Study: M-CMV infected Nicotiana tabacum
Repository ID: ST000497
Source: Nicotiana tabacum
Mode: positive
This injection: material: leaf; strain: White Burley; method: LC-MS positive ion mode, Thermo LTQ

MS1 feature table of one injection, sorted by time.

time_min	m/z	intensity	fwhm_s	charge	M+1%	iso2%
4.18	689.4	2.2e4	3	-	-	-
4.18	828.5	2.1e4	2	-	-	-
4.18	827.4	2.0e4	3	-	-	-
4.18	345.4	1.8e4	3	-	-	-
4.18	98.9	1.6e4	62	-	-	-
4.18	685.4	1.3e4	8	-	-	-
4.18	561.5	1.3e4	16	-	-	-
4.18	991.4	1.2e4	8	-	-	-
4.18	805.5	4.0e4	3	-	-	-
4.18	216.2	3.6e4	2	-	-	-
4.18	299.2	3.6e4	2	-	-	-
4.18	681.5	3.4e4	3	-	-	-
4.18	678.6	3.2e4	5	1	57	-
4.18	331.3	3.1e4	3	-	-	-
4.18	389.3	2.0e4	3	-	-	-
4.18	459.5	2.0e4	2	-	-	-
4.18	804.8	1.8e4	3	-	-	-
4.18	820.6	1.7e4	12	-	-	-
4.18	412.4	1.5e4	6	-	-	-
4.18	522.1	1.3e4	2	-	-	-
4.18	758.5	1.3e4	2	-	-	-
4.18	714.4	1.2e4	6	-	-	-
4.18	612.5	1.2e4	5	-	-	-
4.18	437.4	1.2e4	5	-	-	-
4.18	677.5	1.2e4	7	-	-	-
4.19	241.3	3.8e4	2	-	-	-
4.19	505.4	2.6e4	4	-	-	-
4.19	683.0	2.6e4	2	1	49	-
4.19	606.3	2.3e4	3	1	61	-
4.19	397.2	2.1e4	3	-	-	-
4.19	375.3	2.1e4	3	-	-	-
4.19	419.4	2.1e4	3	-	-	-
4.19	647.5	2.0e4	2	-	-	-
4.19	416.3	2.0e4	3	-	-	-
4.19	503.7	1.5e4	5	-	-	-
4.19	759.5	1.4e4	3	-	-	-
4.19	605.6	1.2e4	4	-	-	-
4.19	411.4	1.2e4	7	-	-	-
4.20	837.1	4.6e4	4	-	-	-
4.20	483.2	4.3e4	5	1	35	-
